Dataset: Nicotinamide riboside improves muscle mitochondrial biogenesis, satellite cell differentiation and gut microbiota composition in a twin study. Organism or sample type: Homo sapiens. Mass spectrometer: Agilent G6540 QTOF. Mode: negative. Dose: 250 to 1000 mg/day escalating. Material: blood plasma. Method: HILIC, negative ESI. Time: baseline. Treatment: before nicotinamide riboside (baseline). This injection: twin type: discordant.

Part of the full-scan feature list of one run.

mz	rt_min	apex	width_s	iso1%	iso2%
480.994	6.99	8.0e2	8	-	-
362.991	7.00	9.1e2	7	-	-
554.998	7.00	8.7e2	23	-	-
320.997	7.00	8.5e2	6	-	-
400.998	7.01	8.8e2	22	-	-
390.996	7.01	8.7e2	12	-	-
496.997	7.02	8.6e2	34	-	-
364.986	7.03	8.9e2	6	-	-
346.994	7.03	8.9e2	31	-	-
506.993	7.04	9.7e2	44	-	-
226.993	7.04	9.3e2	18	-	-
486.998	7.04	9.1e2	26	-	-
438.994	7.04	8.8e2	13	-	-
566.996	7.04	8.4e2	14	-	-
416.998	7.04	8.3e2	34	-	-
626.997	7.04	8.1e2	6	-	-
586.998	7.04	8.0e2	7	-	-
456.996	7.05	9.3e2	9	-	-
342.990	7.05	9.3e2	4	-	-
468.995	7.05	8.8e2	8	-	-
787.004	7.05	8.0e2	12	-	-
408.993	7.06	1.0e3	55	-	-
322.996	7.06	8.6e2	10	-	-
584.998	7.06	8.5e2	29	-	-
473.002	7.06	8.2e2	8	-	-
324.993	7.07	1.0e3	42	-	-
228.992	7.07	1.0e3	42	-	-
458.991	7.07	9.7e2	7	-	-
728.995	7.07	8.3e2	6	-	-
382.998	7.07	8.1e2	16	-	-
482.995	7.08	9.5e2	15	-	-
316.991	7.08	8.5e2	9	-	-
248.961	7.09	1.0e3	11	-	-
558.992	7.09	8.1e2	6	-	-
294.985	7.09	8.0e2	7	-	-
244.987	7.10	9.4e2	26	-	-
514.996	7.10	8.9e2	17	-	-
733.001	7.10	8.8e2	11	-	-
338.996	7.11	1.1e3	7	-	-
595.000	7.11	9.5e2	39	-	-
600.994	7.11	8.7e2	26	-	-
523.000	7.11	8.4e2	23	-	-
549.000	7.11	8.1e2	9	-	-
374.991	7.12	1.1e3	39	-	-
551.003	7.12	8.4e2	13	-	-
617.000	7.12	8.4e2	15	-	-
428.997	7.12	8.2e2	17	-	-
451.000	7.14	1.1e3	2	-	-
300.990	7.14	9.0e2	7	-	-
498.996	7.14	8.1e2	11	-	-
390.999	7.15	1.0e3	19	-	-
474.990	7.15	8.3e2	6	-	-
507.003	7.15	8.2e2	6	-	-
657.000	7.16	8.6e2	21	-	-
435.003	7.17	8.2e2	3	-	-
403.002	7.18	8.5e2	7	-	-
307.000	7.18	8.2e2	12	-	-
653.000	7.18	8.1e2	18	-	-
418.997	7.20	8.5e2	21	-	-
539.002	7.21	8.6e2	7	-	-
622.994	7.21	8.4e2	17	-	-
465.000	7.21	8.1e2	7	-	-
230.987	7.22	9.8e2	23	-	-
540.996	7.22	8.2e2	39	-	-
356.996	7.23	9.7e2	22	-	-
296.998	7.23	9.4e2	24	-	-
633.000	7.23	9.3e2	20	-	-
484.999	7.23	8.8e2	24	-	-
344.990	7.23	8.6e2	22	-	-
759.005	7.23	8.5e2	17	-	-
715.003	7.23	8.3e2	13	-	-
458.993	7.24	9.8e2	25	-	-
667.002	7.24	9.1e2	19	-	-
659.001	7.24	8.0e2	14	-	-
368.991	7.25	1.0e3	7	-	-
529.000	7.25	8.3e2	11	-	-
388.998	7.26	1.0e3	12	-	-
441.000	7.26	9.7e2	13	-	-
499.002	7.26	9.0e2	5	-	-
432.996	7.26	8.6e2	23	-	-
340.993	7.27	9.1e2	12	-	-
300.995	7.27	9.0e2	32	-	-
569.005	7.27	8.8e2	7	-	-
336.995	7.27	8.1e2	7	-	-
322.994	7.28	9.0e2	17	-	-
513.001	7.29	8.4e2	16	-	-
466.999	7.30	1.0e3	19	-	-
294.986	7.30	9.4e2	13	-	-
259.001	7.31	9.3e2	6	-	-
366.999	7.31	8.3e2	16	-	-
422.996	7.32	1.0e3	30	-	-
252.990	7.32	8.0e2	13	-	-
350.992	7.33	1.1e3	49	-	-
314.991	7.33	8.7e2	4	-	-
404.996	7.33	8.2e2	7	-	-
326.991	7.35	1.2e3	30	-	-
354.990	7.35	9.0e2	7	-	-
547.000	7.35	9.0e2	34	-	-
548.995	7.35	8.2e2	4	-	-
448.992	7.37	8.2e2	16	-	-
